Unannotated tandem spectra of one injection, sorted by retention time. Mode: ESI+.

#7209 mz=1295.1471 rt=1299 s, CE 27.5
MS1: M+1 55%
       m/z     Height
=====================
  672.5746         95
  671.5766        100
  627.1670         16
  424.2234         16
  422.0765         16
  304.2340         18
  303.2295         62
  248.9150         13
  231.7690         13
  221.0607         14
  129.1581         13
   91.9547         54
   91.9482         45

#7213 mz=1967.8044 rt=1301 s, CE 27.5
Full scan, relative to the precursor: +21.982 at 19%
       m/z     Height
=====================
  384.3706         13
  383.3682         28
  371.3618         10
  370.3566         40
  369.3528        100
  287.2746          5
  273.2587          4
  257.2276          5
  247.2429          5
  243.2117          8
  219.2115          4
  217.1955          4
  215.1789          5
  205.1960          4
  203.1796          6
  189.1642          6
  175.1485          8
  163.1485          5
  161.1332         16
  149.1327          8
  147.1172         16
  135.1173         14

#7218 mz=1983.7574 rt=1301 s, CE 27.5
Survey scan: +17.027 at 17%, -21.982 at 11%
       m/z     Height
=====================
  686.5986         14
  685.5914         47
  672.5769         23
  671.5761        100
  384.3711          6
  383.3685         13
  371.3646          4
  370.3569          6
  369.3536         12
  303.2300         53
  161.1328          5

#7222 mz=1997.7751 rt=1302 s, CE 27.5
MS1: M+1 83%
       m/z     Height
=====================
 1231.2177          5
  700.6212          6
  699.6096         40
  698.5970         11
  697.5955         12
  686.5927         21
  685.5920         75
  672.5782         33
  671.6863          6
  671.5757        100
  547.0736          4
  398.3887          5
  397.3838         10
  384.3727          7
  383.3676          4
  370.3572          7
  369.3537          6
  304.2340          5
  303.2306         73

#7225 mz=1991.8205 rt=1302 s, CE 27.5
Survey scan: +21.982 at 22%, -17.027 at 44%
       m/z     Height
=====================
 1014.4675          4
  695.5751          5
  398.3880          4
  397.3831         29
  383.3682         62
  370.3556         15
  369.3528        100
  287.2741          6
  259.2437          5
  257.2275          6
  247.2428          8
  243.2118         14
  233.2268          6
  229.1959          5
  217.1955          5
  215.1801          5
  203.1795          6
  189.1640          6
  175.1484         11
  161.1330         22
  149.1323          7
  147.1172         22

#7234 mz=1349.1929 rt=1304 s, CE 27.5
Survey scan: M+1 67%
       m/z     Height
=====================
 1318.9675          4
  700.6100         51
  699.6059         53
  686.5951         22
  685.5950         29
  672.5800         45
  671.5763         60
  398.3874          5
  397.3802          4
  369.3534          5
  304.2341         25
  303.2303        100
  135.1171          4

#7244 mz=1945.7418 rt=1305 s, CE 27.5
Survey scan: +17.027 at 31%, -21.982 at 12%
       m/z     Height
=====================
 1778.5255         13
 1516.4501         13
  806.2600         10
  686.5977         10
  685.5931         26
  673.5983         11
  672.5817         26
  671.5768        100
  670.4037         12
  659.5707         12
  453.9014          9
  428.8234         11
  308.4523         11
  307.5378          8
  303.2308         45
  224.4695          7
  140.1576          7
  135.5346          6

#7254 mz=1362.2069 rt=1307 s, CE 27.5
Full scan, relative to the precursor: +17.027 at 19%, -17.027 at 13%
       m/z     Height
=====================
  699.6003         64
  698.0039         43
  686.5900         49
  685.5942         42
  383.3671         51
  303.2309        100
  190.0908         34
  190.0708         35
  176.9046         33
  126.9028         34
  123.8853         33

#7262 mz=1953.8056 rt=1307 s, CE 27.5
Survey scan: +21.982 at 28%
       m/z     Height
=====================
  673.5980         19
  671.5741         21
  383.7379         16
  371.3593         26
  370.3548         67
  369.3538        100
  322.2747         12
  222.7000         14
  164.1525         10
  161.1328         20
  155.4734         10
  147.1169         18

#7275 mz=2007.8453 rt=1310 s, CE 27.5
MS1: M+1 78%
       m/z     Height
=====================
 1894.0066         79
  501.8063         48
  496.3044         56
  384.7870         50
  369.3536        100
  303.5022         46
  236.2962         44
  222.5489         44
  206.8121         45
  193.4665         37
  185.7676         37
  167.3808         42

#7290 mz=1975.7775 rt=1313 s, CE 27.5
       m/z     Height
=====================
  674.5952         25
  673.5916        100
  371.3591          7
  370.3558         14
  369.3525         54
  305.2458         38
  243.2112          4
  161.1330          7
  147.1174          8

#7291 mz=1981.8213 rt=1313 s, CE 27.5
       m/z     Height
=====================
  680.6352         34
  679.6293          6
  674.5968          5
  673.5916         75
  372.3628          6
  371.3597         34
  370.3559         95
  369.3526        100
  312.2900         11
  305.2458         25
  287.2745          6
  260.2462          4
  259.2422          4
  244.2148          5
  243.2107          8
  233.2267          6
  215.1797          4
  203.1805          6
  189.1640          5
  175.1487          9
  162.1361          6
  161.1330         17
  149.1334          6
  148.1205          5
  147.1172         16

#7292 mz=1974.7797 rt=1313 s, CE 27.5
       m/z     Height
=====================
  673.5913         92
  372.3630          4
  371.3596         26
  370.3560         81
  369.3526        100
  305.2458         30
  259.2425          4
  244.2147          6
  243.2116          8
  215.1798          5
  203.1799          5
  189.1642          5
  175.1488          9
  162.1363          6
  161.1330         17
  149.1329          5
  147.1172         16

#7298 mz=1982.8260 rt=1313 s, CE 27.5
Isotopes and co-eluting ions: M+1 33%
       m/z     Height
=====================
  681.6392         12
  680.6354         48
  674.5961         23
  673.5913        100
  371.3591          9
  370.3554         20
  369.3524         52
  312.2896         19
  305.2460         38
  175.1484          4
  161.1330          7
  147.1174          7

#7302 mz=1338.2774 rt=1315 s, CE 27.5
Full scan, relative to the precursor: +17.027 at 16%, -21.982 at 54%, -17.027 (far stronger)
       m/z     Height
=====================
 1121.0076         13
  682.0956         11
  681.6376        100
  680.6329         90
  617.9492         13
  383.3683         19
  369.3517         57
  312.2895         89
  305.2452         12
  265.9427         11
  161.1331         19
  105.9797          9

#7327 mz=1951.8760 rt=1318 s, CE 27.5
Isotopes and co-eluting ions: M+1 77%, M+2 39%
       m/z     Height
=====================
  675.5970          5
  674.5949         15
  673.5912         14
  370.3559         15
  369.3526        100
  305.2458          8
  243.2113          6
  233.2273          4
  175.1487          6
  161.1330         12
  149.1329          4
  147.1172         10
  135.1173          7

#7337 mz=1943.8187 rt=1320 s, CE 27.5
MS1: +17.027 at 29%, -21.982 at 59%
       m/z     Height
=====================
  370.3555         14
  369.3527        100
  243.2114          7
  215.1798          4
  189.1642          4
  175.1488          6
  161.1330         10
  147.1173         10
  135.1172          7

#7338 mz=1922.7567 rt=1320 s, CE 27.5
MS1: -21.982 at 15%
       m/z     Height
=====================
  674.5955         28
  673.5917        100
  648.5798          6
  647.5756         25
  371.3605          5
  370.3557         12
  369.3529         22
  306.2485          4
  305.2458         41
  279.2301         12

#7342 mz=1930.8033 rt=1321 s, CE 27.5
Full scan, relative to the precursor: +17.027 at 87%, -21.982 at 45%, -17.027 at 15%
       m/z     Height
=====================
 1492.4730          4
  681.6382         26
  680.6357        100
  680.5182          5
  679.6390          5
  648.5801          5
  647.5769         27
  383.3723          5
  371.3598          6
  370.3559         11
  369.3526         21
  312.2894         31
  279.2307         15
  161.1324          4
  147.1170          4

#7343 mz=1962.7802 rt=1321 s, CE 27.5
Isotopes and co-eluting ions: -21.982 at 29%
       m/z     Height
=====================
 1277.3090          5
  855.3006          4
  688.6091         24
  687.6064         86
  680.6346         20
  674.5944         28
  673.5912        100
  647.5778          7
  384.3729          7
  383.3694         12
  370.3556         10
  369.3533         19
  312.2892          4
  305.2455         55
  147.1171          6

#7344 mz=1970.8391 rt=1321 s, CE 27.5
       m/z     Height
=====================
  688.6179          7
  687.6055         16
  681.6460          8
  680.6321         22
  673.5919          5
  498.2250          4
  383.3693         24
  370.3555         23
  369.3982          6
  369.3526        100
  312.2916          9
  305.2478          9
  287.2743          4
  243.2121          9
  215.1802          4
  189.1651          5
  161.1330         13
  149.1333          5
  147.1172         15

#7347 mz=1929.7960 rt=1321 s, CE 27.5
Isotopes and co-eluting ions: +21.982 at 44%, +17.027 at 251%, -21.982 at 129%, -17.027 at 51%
       m/z     Height
=====================
 1463.6394         10
 1335.5287          9
  910.2216          9
  680.6364        100
  679.6277         14
  677.6206          9
  676.6080          9
  647.5788         31
  583.0541          7
  577.0562          9
  485.6445          8
  371.3598         16
  370.3549         47
  369.3536         51
  312.2896         29
  279.2303         20
  264.6191          6
  237.2742          6
  184.9132          5
  175.1479          5
  161.1328         11
  153.8016          5
  147.1172          9
  137.4209          4

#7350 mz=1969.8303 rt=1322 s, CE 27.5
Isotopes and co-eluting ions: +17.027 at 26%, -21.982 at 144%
       m/z     Height
=====================
 1817.3607         14
  698.6810         10
  687.6065         22
  680.6403         33
  607.9440          9
  446.7249          8
  370.3572         12
  369.3523        100
  333.6730          9
  314.9016          8
  307.9492          9
  266.6231          7
  266.0716          7
  178.8914          6
  161.1322          9
  147.1169         20

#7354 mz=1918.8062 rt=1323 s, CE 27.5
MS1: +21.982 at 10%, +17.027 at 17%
       m/z     Height
=====================
  370.3559         15
  369.3527        100
  243.2116          7
  215.1797          4
  175.1489          6
  161.1330         12
  149.1328          4
  147.1173         10
  135.1172          8

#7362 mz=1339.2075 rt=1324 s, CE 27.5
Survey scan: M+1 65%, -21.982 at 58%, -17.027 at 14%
       m/z     Height
=====================
  880.4225         26
  716.0966         23
  688.6066         41
  687.6045         59
  674.5967         70
  673.5878         56
  305.2471        100
  193.1656         20
  176.0483         19
  155.9715         21

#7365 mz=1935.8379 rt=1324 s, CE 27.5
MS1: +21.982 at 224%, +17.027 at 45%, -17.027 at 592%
       m/z     Height
=====================
 1889.9904          9
 1738.4285          9
  849.6338          7
  726.8967          8
  671.5749         13
  572.7620          7
  433.9126          6
  385.3769          9
  384.3719         22
  383.3691         47
  371.3631         24
  370.3555         67
  369.3517        100
  287.2726          7
  273.2588          9
  257.2285          6
  247.2428          9
  243.2107         15
  233.2273          9
  215.1791         10
  204.1828          6
  203.1791          7
  179.1810          6
  175.1484         15
  163.1479          7
  161.1324         25
  149.1329         10
  148.1202          6
  147.1169         15
  135.1172         14

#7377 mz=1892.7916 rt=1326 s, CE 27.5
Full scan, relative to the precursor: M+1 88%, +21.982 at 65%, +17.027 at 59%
       m/z     Height
=====================
  638.0389          8
  388.2718          9
  370.3570          8
  369.3521        100
  183.6721          5
  167.7000          5
  161.1324         14
  159.9170          5
  147.1163          9
  135.1168          5

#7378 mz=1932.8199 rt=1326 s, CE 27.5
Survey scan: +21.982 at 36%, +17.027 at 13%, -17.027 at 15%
       m/z     Height
=====================
  383.3681         21
  371.3554          4
  370.3563         17
  369.3525        100
  287.2751          5
  259.2424          5
  257.2281          5
  243.2122          5
  215.1793          5
  189.1635          6
  175.1485          5
  161.1325         15
  149.1325          8
  147.1167         14
  135.1165         10

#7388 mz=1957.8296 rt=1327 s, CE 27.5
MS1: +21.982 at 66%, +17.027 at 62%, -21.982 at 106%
       m/z     Height
=====================
 1597.9607         25
 1065.1053         22
  881.9816         21
  680.6374         33
  675.6053         19
  674.4914         19
  369.3534        100
  357.3629         17
  329.8685         17
  313.5774         20
  305.2440         21
  230.1686         16
  211.4695         13
  209.7707         14
  196.3768         16
  167.7420         12
  161.1328         14

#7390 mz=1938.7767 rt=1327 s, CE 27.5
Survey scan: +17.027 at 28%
       m/z     Height
=====================
 1810.5464         25
 1095.9005         24
  687.6099         34
  675.6074         27
  674.5972         67
  673.5909        100
  661.5963         40
  408.4773         19
  370.3575         21
  369.3535         64
  311.6965         21
  305.2458         40
  275.3371         16
  248.8440         15
  224.6645         18
  147.1167         16

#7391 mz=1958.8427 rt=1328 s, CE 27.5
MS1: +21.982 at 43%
       m/z     Height
=====================
 1104.6671         15
  681.6394         18
  680.6370         17
  397.3846         13
  383.3691         25
  370.3542         18
  369.3534        100
  260.6260          9
  248.9919         10
  201.4450          9
  161.1325         14
  159.7524          8
  147.1170         13
  135.1173          7

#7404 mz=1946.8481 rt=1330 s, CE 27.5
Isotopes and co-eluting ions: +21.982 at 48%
       m/z     Height
=====================
 1430.0974         24
  403.9637         17
  370.3568         38
  369.3527        100
  358.2819         16
  238.5909         15
  237.8787         15
  219.8277         15
  214.2826         15
  161.1333         24
  147.1170         26
  135.1163         18

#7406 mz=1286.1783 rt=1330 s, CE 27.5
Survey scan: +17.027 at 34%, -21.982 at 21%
       m/z     Height
=====================
  985.0158         47
  872.7083         38
  849.6104         38
  816.2410         50
  750.1235         44
  661.5913         75
  647.5711         90
  480.0605         37
  293.2455         48
  279.2316         45
  163.9055         32
   91.9550         67
   91.9487        100

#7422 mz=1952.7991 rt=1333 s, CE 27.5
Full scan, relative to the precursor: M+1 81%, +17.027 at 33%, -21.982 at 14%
       m/z     Height
=====================
  752.9713         68
  694.8636         45
  674.6024         47
  673.5891        100
  664.8842         52
  369.3533         64
  253.5233         43
  216.3839         37
  162.8307         33
  152.6512         27

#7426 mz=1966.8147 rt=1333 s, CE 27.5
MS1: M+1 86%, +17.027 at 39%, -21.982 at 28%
       m/z     Height
=====================
 1932.8329        100
 1402.5939         84
  784.3909         69
  759.7926         75
  742.6242         88
  508.6525         76
  499.3159         70
  267.3424         54
  211.0104         47
  154.9377         41

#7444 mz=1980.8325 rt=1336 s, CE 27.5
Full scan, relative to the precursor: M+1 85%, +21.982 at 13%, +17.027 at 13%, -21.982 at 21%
       m/z     Height
=====================
  716.6335          9
  676.6142         18
  675.6066        100
  674.5912         15
  673.5921         34
  618.8638          7
  371.3573          9
  370.3546         35
  369.3504         42
  308.1158          7
  307.2607         39
  305.2458         21
  247.2396          6
  243.2119          6
  180.6544          5
  147.1167         12

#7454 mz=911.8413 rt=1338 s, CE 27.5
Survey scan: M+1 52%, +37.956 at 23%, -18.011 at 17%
       m/z     Height
=====================
  911.8416        100
  699.8583         15
  511.6643         14
  387.6776         14
  304.1597         13
  252.9610         13
  138.1621         12
   91.9516         42
   67.0541         13

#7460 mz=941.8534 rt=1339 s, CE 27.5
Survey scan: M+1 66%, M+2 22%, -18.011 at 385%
       m/z     Height
=====================
  941.8442         63
  648.1134         27
  348.8855         18
  264.7819         16
  247.7316         19
   99.0060         18
   91.9529        100
   69.0703         16

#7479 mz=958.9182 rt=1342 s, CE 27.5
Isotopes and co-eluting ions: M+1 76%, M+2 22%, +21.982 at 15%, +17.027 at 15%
       m/z     Height
=====================
  599.3926         76
  514.9118         76
  326.8609         68
  296.7371         70
  289.0754         71
  249.2925         67
   85.1017         72
   71.0857        100

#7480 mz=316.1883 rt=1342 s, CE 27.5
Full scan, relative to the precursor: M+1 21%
       m/z     Height
=====================
  316.1893        100
  256.2648          6
  203.2103          5
   91.9505         15

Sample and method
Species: Mus musculus
Acquired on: Thermo Q Exactive Orbitrap
Treatment: dimethyl fumarate
Medium: control diet
Material: blood plasma
Sample: sample source: Plasma; chromatography: Reversed phase; Thermo Acclaim C30 (150 x 2.1mm,3um); diet: ctrl
Project: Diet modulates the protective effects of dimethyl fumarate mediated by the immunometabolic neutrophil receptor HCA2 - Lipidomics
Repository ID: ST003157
